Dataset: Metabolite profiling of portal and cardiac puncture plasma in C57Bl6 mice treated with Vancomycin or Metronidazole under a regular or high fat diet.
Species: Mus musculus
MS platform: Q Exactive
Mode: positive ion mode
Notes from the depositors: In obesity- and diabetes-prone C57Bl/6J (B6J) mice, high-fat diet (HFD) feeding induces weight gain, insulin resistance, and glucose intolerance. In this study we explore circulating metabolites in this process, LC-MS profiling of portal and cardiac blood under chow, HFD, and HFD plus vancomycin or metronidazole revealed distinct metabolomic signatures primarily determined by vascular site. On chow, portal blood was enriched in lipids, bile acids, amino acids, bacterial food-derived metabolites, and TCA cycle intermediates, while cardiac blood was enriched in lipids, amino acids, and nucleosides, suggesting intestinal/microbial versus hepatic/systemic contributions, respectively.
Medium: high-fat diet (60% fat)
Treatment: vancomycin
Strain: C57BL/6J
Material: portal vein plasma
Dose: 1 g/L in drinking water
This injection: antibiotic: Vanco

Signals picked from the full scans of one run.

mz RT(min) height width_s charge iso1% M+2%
125.985 9.89 1.2e6 1 - - -
542.333 9.89 2.1e5 8 - - -
102.127 9.90 1.6e6 5 - - -
170.091 9.90 9.5e5 1 - - -
118.085 9.90 4.1e5 6 - - -
167.012 9.91 1.4e6 2 - - -
125.985 9.91 1.3e6 7 - - -
143.153 9.91 4.7e5 15 - - -
542.667 9.91 1.9e5 9 3 50 -
170.091 9.93 2.3e6 1 - - -
227.112 9.93 3.3e5 5 1 13 -
167.012 9.94 1.4e6 3 - - -
241.153 9.94 6.0e5 10 1 14 -
175.118 9.95 2.6e5 26 1 8 -
167.012 9.98 1.2e6 2 - - -
128.070 9.99 1.6e5 8 - - -
125.985 10.01 1.2e6 2 - - -
102.127 10.02 1.7e6 5 - - -
118.086 10.02 3.6e5 3 - - -
84.959 10.02 2.3e5 4 - - -
124.086 10.03 2.1e5 4 - - -
192.073 10.04 2.8e5 7 - - -
118.085 10.05 3.2e5 1 - - -
124.086 10.06 1.7e5 3 - - -
167.012 10.06 1.2e6 3 - - -
125.985 10.06 1.1e6 3 - - -
102.127 10.08 1.6e6 3 - - -
84.959 10.08 2.1e5 3 - - -
132.101 10.09 2.1e5 19 - - -
167.012 10.11 1.2e6 4 - - -
161.128 10.12 3.8e5 5 1 8 -
102.127 10.14 1.6e6 4 - - -
125.985 10.14 1.1e6 1 - - -
170.091 10.15 1.5e6 3 - - -
171.185 10.15 6.4e5 122 - - -
118.086 10.16 3.0e5 1 - - -
84.959 10.18 2.1e5 5 - - -
125.986 10.18 1.1e6 6 - - -
86.096 10.19 2.4e5 1 - - -
118.086 10.21 3.1e5 4 - - -
132.101 10.23 2.0e5 3 - - -
116.070 10.24 1.8e5 20 - - -
143.153 10.25 4.5e5 11 - - -
118.086 10.25 3.1e5 3 - - -
167.012 10.25 1.1e6 3 - - -
132.101 10.25 2.2e5 30 - - -
177.122 10.25 2.2e5 6 1 9 -
84.959 10.27 2.2e5 15 - - -
118.086 10.30 2.7e5 2 - - -
170.091 10.31 3.0e5 9 - - -
102.127 10.32 1.6e6 11 - - -
167.012 10.32 1.1e6 4 - - -
125.985 10.35 1.1e6 4 - - -
139.122 10.35 2.7e5 7 - - -
113.107 10.35 2.6e5 2 - - -
143.153 10.37 4.3e5 2 - - -
167.012 10.37 1.0e6 2 - - -
113.107 10.38 4.6e5 2 1 8 -
118.085 10.38 2.6e5 1 - - -
125.985 10.39 9.7e5 1 - - -
113.107 10.40 4.7e5 3 - - -
128.070 10.41 1.5e5 11 - - -
198.123 10.42 1.9e5 5 - - -
167.012 10.44 1.0e6 1 - - -
125.985 10.44 9.7e5 6 - - -
173.077 10.44 3.3e5 42 - - -
118.085 10.44 2.7e5 8 - - -
143.996 10.44 3.0e5 336 1 5 -
167.012 10.47 1.0e6 3 - - -
143.153 10.47 4.3e5 6 - - -
102.127 10.48 1.6e6 7 - - -
84.959 10.51 1.9e5 11 - - -
128.070 10.53 1.6e5 2 1 8 -
118.086 10.53 2.4e5 2 - - -
167.012 10.54 1.0e6 5 - - -
171.148 10.54 5.2e5 3 - - -
118.086 10.56 2.4e5 2 - - -
104.106 10.57 3.3e5 2 1 8 -
102.127 10.57 1.5e6 6 - - -
104.106 10.59 3.6e5 4 - - -
118.086 10.60 2.7e5 2 1 10 -
296.064 10.61 1.8e5 4 1 15 -
167.012 10.61 9.7e5 1 - - -
139.122 10.61 2.5e5 19 - - -
121.068 10.62 2.2e5 4 - - -
241.128 10.63 1.3e6 4 1 11 -
118.086 10.63 2.6e5 3 - - -
102.127 10.65 1.5e6 5 - - -
167.012 10.65 9.7e5 2 - - -
171.148 10.65 5.3e5 18 - - -
260.195 10.67 2.3e5 5 1 12 -
167.012 10.68 9.5e5 2 - - -
143.153 10.69 4.0e5 7 - - -
116.070 10.69 1.8e5 23 - - -
118.086 10.69 2.2e5 3 - - -
100.111 10.69 2.1e5 7 - - -
84.959 10.69 1.9e5 40 - - -
167.012 10.71 9.1e5 4 - - -
100.111 10.73 2.0e5 3 - - -
102.127 10.73 1.4e6 4 - - -
125.985 10.73 8.7e5 2 - - -
118.086 10.73 2.2e5 2 - - -
118.086 10.76 2.2e5 2 - - -
139.122 10.79 2.4e5 6 - - -
125.985 10.80 8.5e5 2 - - -
75.100 10.81 4.2e5 1 - - -
102.127 10.83 1.6e6 23 - - -
167.012 10.83 1.1e6 7 - - -
125.985 10.83 8.9e5 2 - - -
118.086 10.83 2.4e5 41 - - -
100.111 10.83 2.1e5 72 - - -
128.070 10.83 1.5e5 8 - - -
143.153 10.85 4.1e5 5 - - -
132.101 10.89 2.1e5 26 - - -
125.986 10.91 8.9e5 6 - - -
123.594 10.92 2.2e5 4 - - -
246.179 10.93 1.1e6 4 1 12 1
167.012 10.93 8.9e5 3 - - -
125.986 10.95 8.5e5 2 - - -
167.012 10.96 8.8e5 5 - - -
139.122 10.96 2.4e5 198 - - -
143.154 10.97 4.1e5 4 - - -
205.154 10.97 4.0e5 5 1 10 -
143.153 11.00 3.9e5 9 - - -
125.986 11.02 8.9e5 4 - - -
167.012 11.07 9.0e5 5 - - -
125.986 11.07 8.4e5 3 - - -
242.640 11.10 5.0e5 6 2 25 -
125.986 11.13 8.4e5 3 - - -
167.012 11.13 8.3e5 2 - - -
171.148 11.15 5.2e5 30 - - -
75.099 11.17 4.3e5 4 - - -
185.076 11.17 1.7e5 11 - - -
125.985 11.18 8.1e5 2 - - -
167.012 11.20 8.6e5 4 - - -
135.101 11.20 2.3e5 75 - - -
129.101 11.27 7.8e5 5 1 6 -
102.127 11.29 1.4e6 10 - - -
75.099 11.29 4.5e5 4 1 3 -
129.101 11.30 4.1e5 3 - - -
135.101 11.32 2.4e5 20 1 9 -
128.070 11.32 1.5e5 11 - - -
130.086 11.33 2.3e5 7 1 9 -
143.153 11.33 4.1e5 17 - - -
167.012 11.34 8.5e5 6 - - -
125.985 11.35 8.4e5 10 - - -
84.959 11.37 1.8e5 81 - - -
102.127 11.39 1.5e6 3 - - -
132.101 11.39 2.1e5 27 - - -
125.986 11.40 8.3e5 10 - - -
102.127 11.44 1.4e6 3 - - -
167.012 11.44 8.8e5 3 - - -
146.164 11.44 7.4e5 23 - - -
143.153 11.44 3.8e5 5 - - -
171.148 11.44 4.9e5 7 - - -
167.012 11.47 7.8e5 1 - - -
167.012 11.50 7.9e5 9 - - -
357.247 11.52 3.7e5 5 - - -
179.629 11.52 1.5e5 6 - - -
102.127 11.53 1.4e6 6 - - -
179.127 11.53 8.9e5 5 - - -
171.148 11.54 5.1e5 3 - - -
135.101 11.59 2.2e5 2 - - -
125.985 11.60 8.5e5 2 - - -
171.148 11.61 5.1e5 5 - - -
135.101 11.61 2.1e5 2 - - -
125.985 11.63 7.9e5 2 - - -
167.012 11.64 7.6e5 3 - - -
132.101 11.64 1.9e5 6 - - -
135.101 11.67 2.3e5 5 - - -
102.127 11.68 1.4e6 6 - - -
125.985 11.70 7.7e5 9 - - -
143.153 11.70 3.5e5 4 - - -
102.127 11.72 1.4e6 10 - - -
143.153 11.73 3.6e5 2 - - -
135.101 11.74 2.3e5 14 - - -
132.101 11.75 2.1e5 81 1 9 -
145.169 11.76 1.9e5 264 - - -
185.127 11.77 1.7e5 5 2 22 -
167.012 11.80 7.8e5 4 - - -
143.153 11.80 3.5e5 7 - - -
125.985 11.81 7.9e5 4 - - -
102.127 11.87 1.3e6 2 - - -
125.985 11.89 7.7e5 3 - - -
171.148 11.90 5.1e5 2 - - -
102.127 11.91 1.4e6 2 - - -
122.546 11.91 1.5e5 1 - - -
79.021 11.91 2.4e6 1 - - -
167.012 11.93 7.7e5 2 - - -
171.148 11.94 5.1e5 17 - - -
102.127 11.95 1.3e6 6 - - -
125.985 11.95 8.1e5 4 - - -
167.012 11.95 7.5e5 2 - - -
128.070 11.98 1.5e5 13 1 10 -
125.985 12.02 7.9e5 2 - - -
167.012 12.02 7.4e5 3 - - -
135.101 12.02 2.3e5 11 - - -
167.012 12.04 7.3e5 3 - - -
102.127 12.05 1.3e6 4 - - -
125.985 12.05 7.3e5 3 - - -
